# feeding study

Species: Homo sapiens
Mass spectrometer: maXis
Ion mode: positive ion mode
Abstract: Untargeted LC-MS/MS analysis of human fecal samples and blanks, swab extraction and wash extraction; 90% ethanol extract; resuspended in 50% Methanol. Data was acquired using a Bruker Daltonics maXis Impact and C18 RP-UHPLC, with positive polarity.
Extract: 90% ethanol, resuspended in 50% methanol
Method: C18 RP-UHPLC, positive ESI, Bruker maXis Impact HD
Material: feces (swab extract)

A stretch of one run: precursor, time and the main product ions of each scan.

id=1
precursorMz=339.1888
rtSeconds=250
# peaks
[83.0846,6] [105.0346,14] [121.1019,4] [123.0782,8]
[124.0740,11] [126.0912,10] [128.0692,5] [136.0741,38]
[137.0779,5] [153.0511,4] [157.0159,5] [162.0885,4]
[163.0721,5] [164.0699,100] [165.0726,9] [180.0993,8]
[181.0825,6] [182.0805,12] [197.0130,6] [214.1063,5]
[215.0217,10] [323.1194,5]

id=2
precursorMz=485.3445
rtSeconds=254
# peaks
[157.0995,12] [159.1155,11] [164.0703,13] [180.1005,100]
[181.1027,18] [199.1463,10] [209.0768,15] [209.1308,14]
[211.1470,12] [251.1781,24] [253.1946,12] [269.1866,29]
[271.2040,9] [287.2021,11] [291.2065,12] [297.2208,9]
[299.2359,10] [309.2204,15] [377.2827,28] [378.2815,10]
[395.2951,27] [413.3026,15]

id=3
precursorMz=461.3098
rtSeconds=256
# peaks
[108.0808,11] [123.0415,3] [124.0743,4] [125.0054,5]
[142.1207,4] [150.0908,8] [160.0733,4] [166.0860,4]
[168.1007,41] [180.1003,11] [181.0818,5] [221.1287,4]
[233.0778,5] [237.1107,4] [263.1772,4] [301.1520,3]
[303.1367,3] [303.1689,4] [318.2167,9] [336.2260,32]
[337.2270,8] [461.3087,100]

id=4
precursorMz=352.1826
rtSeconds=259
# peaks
[110.0960,5] [117.0478,3] [120.0802,6] [121.0868,3]
[124.0747,11] [125.0049,18] [131.0623,6] [132.0427,6]
[138.0905,9] [146.0590,18] [159.0909,3] [170.0607,3]
[179.0919,3] [180.1003,100] [181.1033,10] [185.0698,7]
[187.0846,6] [230.1290,3] [262.0996,6] [291.1098,3]
[309.1216,35] [310.1247,9]

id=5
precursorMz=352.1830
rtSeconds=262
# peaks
[110.0959,3] [120.0800,6] [121.0873,4] [124.0744,11]
[125.0049,17] [131.0633,5] [132.0443,6] [138.0910,9]
[146.0586,19] [147.0612,3] [159.0902,3] [162.0907,4]
[179.0929,4] [180.1008,100] [181.1037,13] [185.0693,4]
[187.0855,7] [224.0702,4] [230.1264,3] [262.0986,3]
[309.1213,22] [310.1258,4]

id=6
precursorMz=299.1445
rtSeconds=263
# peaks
[97.0647,15] [106.0635,13] [124.0744,29] [125.0055,27]
[127.0192,11] [135.0678,13] [136.0747,19] [148.0741,49]
[158.0374,33] [162.0934,13] [169.1021,16] [176.1110,100]
[177.0832,16] [180.0990,11] [191.0962,23] [192.0969,43]
[193.0971,12] [259.1447,13] [261.0403,16] [266.1316,16]
[273.1554,12] [277.1323,13]

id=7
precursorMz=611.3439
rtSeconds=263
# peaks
[166.0834,16] [180.0997,41] [213.1188,25] [303.1687,18]
[318.1793,91] [319.1784,21] [341.1495,30] [343.1635,40]
[344.1699,21] [345.1783,25] [466.2302,59] [467.2358,34]
[468.2433,54] [469.2483,17] [470.2593,24] [486.2543,53]
[487.2522,24] [591.3136,28] [593.3264,22] [608.3100,18]
[609.3156,36] [611.3390,100]

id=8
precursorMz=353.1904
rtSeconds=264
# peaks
[110.0963,3] [120.0798,4] [121.0873,4] [124.0750,3]
[125.0046,11] [126.0894,2] [131.0633,4] [132.0437,3]
[138.0904,8] [146.0589,17] [159.0905,2] [171.0551,2]
[180.1004,100] [181.1037,10] [185.0692,3] [187.0848,7]
[224.0710,2] [230.1269,2] [251.1163,4] [262.0979,4]
[309.1216,4] [311.1361,2]

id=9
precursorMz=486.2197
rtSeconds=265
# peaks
[110.0700,8] [123.0400,9] [124.0751,8] [138.0910,32]
[164.0709,7] [168.0652,43] [180.1005,41] [182.0794,33]
[197.0772,7] [209.0769,22] [255.1187,10] [258.1114,8]
[285.1215,8] [289.1160,17] [304.1172,15] [331.1263,8]
[345.1425,100] [346.1443,25] [349.1362,53] [350.1370,9]
[395.2924,7] [484.2932,18]

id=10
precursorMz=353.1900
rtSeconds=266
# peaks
[110.0961,4] [120.0802,4] [121.0880,3] [125.0045,11]
[126.0913,3] [131.0624,4] [132.0441,4] [136.0734,2]
[138.0903,7] [146.0589,16] [159.0896,3] [164.0692,3]
[180.1003,100] [181.1035,13] [185.0703,3] [187.0844,6]
[230.1252,3] [251.1171,4] [262.0977,4] [293.1244,3]
[309.1195,6] [311.1371,3]

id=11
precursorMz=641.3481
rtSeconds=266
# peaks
[108.0803,7] [126.0905,10] [136.0746,4] [150.0904,22]
[168.1003,69] [169.1035,6] [178.0850,41] [179.0888,4]
[196.0953,36] [197.0984,4] [233.1626,3] [261.1571,4]
[275.1731,42] [276.1756,7] [293.1837,27] [294.1856,5]
[303.1674,83] [304.1710,13] [321.1780,100] [322.1808,19]
[323.1811,4] [343.1593,4]

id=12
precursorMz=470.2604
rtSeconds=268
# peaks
[83.0864,2] [110.0685,2] [124.0752,3] [126.0903,5]
[166.0841,11] [180.0998,13] [181.0999,3] [194.0791,2]
[209.0771,2] [271.1393,2] [272.1514,3] [273.1557,3]
[285.1565,6] [286.1547,2] [301.1508,9] [303.1669,3]
[344.1703,9] [345.1776,100] [346.1797,28] [347.1802,5]
[468.2973,2] [470.2609,50]
